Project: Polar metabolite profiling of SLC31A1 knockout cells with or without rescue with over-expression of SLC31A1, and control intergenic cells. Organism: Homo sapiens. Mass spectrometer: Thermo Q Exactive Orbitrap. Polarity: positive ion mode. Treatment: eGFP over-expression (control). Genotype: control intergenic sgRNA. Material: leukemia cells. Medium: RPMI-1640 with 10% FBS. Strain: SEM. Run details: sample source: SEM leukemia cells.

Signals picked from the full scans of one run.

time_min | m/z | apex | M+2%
17.97 | 128.963 | 5.3e5 | -
17.99 | 800.812 | 1.1e6 | -
17.99 | 128.964 | 5.0e5 | -
17.99 | 610.865 | 4.5e5 | -
18.02 | 84.911 | 5.6e5 | -
18.10 | 128.961 | 7.6e5 | -
18.10 | 228.006 | 5.2e5 | -
18.10 | 670.804 | 5.2e5 | -
18.10 | 586.821 | 4.7e5 | -
18.13 | 568.785 | 3.3e6 | 13
18.13 | 608.777 | 1.9e6 | -
18.13 | 674.749 | 1.6e6 | -
18.13 | 652.767 | 1.1e6 | -
18.13 | 780.713 | 7.8e5 | -
18.13 | 736.750 | 6.9e5 | -
18.13 | 608.803 | 6.6e5 | -
18.13 | 714.768 | 6.0e5 | -
18.13 | 758.732 | 5.5e5 | -
18.13 | 820.733 | 5.2e5 | -
18.13 | 692.786 | 4.2e5 | -
18.13 | 842.714 | 4.2e5 | -
18.13 | 798.750 | 3.8e5 | -
18.15 | 330.877 | 3.2e6 | -
18.15 | 436.841 | 2.1e6 | -
18.15 | 630.785 | 8.1e5 | -
18.15 | 714.741 | 6.4e5 | -
18.15 | 370.869 | 4.6e5 | -
18.15 | 796.687 | 3.7e5 | -
18.18 | 418.857 | 1.8e6 | -
18.18 | 584.759 | 1.8e6 | -
18.18 | 440.838 | 1.4e6 | -
18.18 | 268.902 | 1.4e6 | -
18.18 | 546.803 | 1.1e6 | -
18.18 | 624.751 | 1.0e6 | -
18.18 | 524.821 | 9.8e5 | -
18.18 | 312.892 | 7.4e5 | -
18.18 | 480.857 | 6.6e5 | -
18.18 | 502.838 | 6.5e5 | -
18.18 | 374.867 | 6.3e5 | -
18.18 | 690.722 | 6.2e5 | -
18.18 | 668.741 | 5.0e5 | -
18.18 | 624.777 | 4.8e5 | -
18.18 | 730.742 | 3.9e5 | -
18.21 | 478.794 | 2.8e6 | 15
18.21 | 334.874 | 2.4e6 | -
18.21 | 518.787 | 2.0e6 | -
18.21 | 346.851 | 1.3e6 | -
18.21 | 600.733 | 9.1e5 | -
18.21 | 452.815 | 8.7e5 | -
18.21 | 456.812 | 8.1e5 | -
18.21 | 562.777 | 6.5e5 | -
18.21 | 540.795 | 5.9e5 | -
18.21 | 706.696 | 4.6e5 | -
18.21 | 228.910 | 4.4e5 | -
18.21 | 640.724 | 4.3e5 | -
18.23 | 494.768 | 1.6e6 | -
18.23 | 350.848 | 1.4e6 | -
18.23 | 534.761 | 9.3e5 | -
18.23 | 434.831 | 9.1e5 | -
18.23 | 496.831 | 5.0e5 | -
18.23 | 284.876 | 4.9e5 | -
18.23 | 496.766 | 4.1e5 | -
18.23 | 578.751 | 4.1e5 | -
18.26 | 428.796 | 2.4e6 | 22
18.26 | 240.886 | 1.2e6 | -
18.26 | 450.804 | 7.1e5 | -
18.26 | 144.922 | 6.3e5 | -
18.26 | 144.932 | 5.7e5 | -
18.26 | 472.786 | 5.1e5 | -
18.26 | 616.706 | 4.9e5 | -
18.26 | 512.741 | 4.1e5 | -
18.26 | 512.805 | 3.8e5 | -
18.29 | 444.770 | 1.4e6 | -
18.29 | 324.830 | 1.2e6 | -
18.29 | 510.742 | 1.2e6 | -
18.29 | 243.980 | 9.0e5 | -
18.29 | 366.822 | 8.2e5 | -
18.29 | 80.954 | 6.8e5 | -
18.29 | 550.735 | 6.6e5 | -
18.29 | 526.716 | 6.5e5 | -
18.29 | 160.894 | 4.2e5 | -
18.29 | 362.824 | 4.1e5 | -
18.29 | 488.760 | 3.9e5 | -
18.29 | 632.680 | 3.8e5 | -
18.31 | 338.806 | 2.6e6 | -
18.31 | 404.778 | 1.8e6 | -
18.31 | 382.796 | 7.4e5 | -
18.31 | 340.804 | 6.0e5 | -
18.31 | 460.744 | 5.6e5 | -
18.31 | 406.776 | 5.3e5 | -
18.31 | 466.778 | 4.8e5 | -
18.31 | 260.857 | 4.8e5 | -
18.34 | 216.868 | 2.7e6 | -
18.34 | 218.866 | 6.3e5 | -
18.39 | 96.928 | 1.7e6 | -
18.39 | 354.780 | 8.6e5 | -
18.39 | 420.752 | 7.2e5 | -
18.39 | 232.842 | 5.7e5 | -
18.42 | 314.787 | 7.7e5 | -
18.45 | 210.089 | 6.3e5 | -
18.64 | 132.102 | 2.1e6 | -
18.83 | 290.884 | 5.2e5 | -
19.00 | 128.953 | 3.0e6 | -
19.02 | 172.133 | 2.1e6 | -
19.13 | 128.953 | 2.9e6 | -
19.43 | 343.145 | 3.9e5 | -
19.87 | 274.910 | 9.9e5 | -
19.87 | 340.882 | 5.1e5 | -
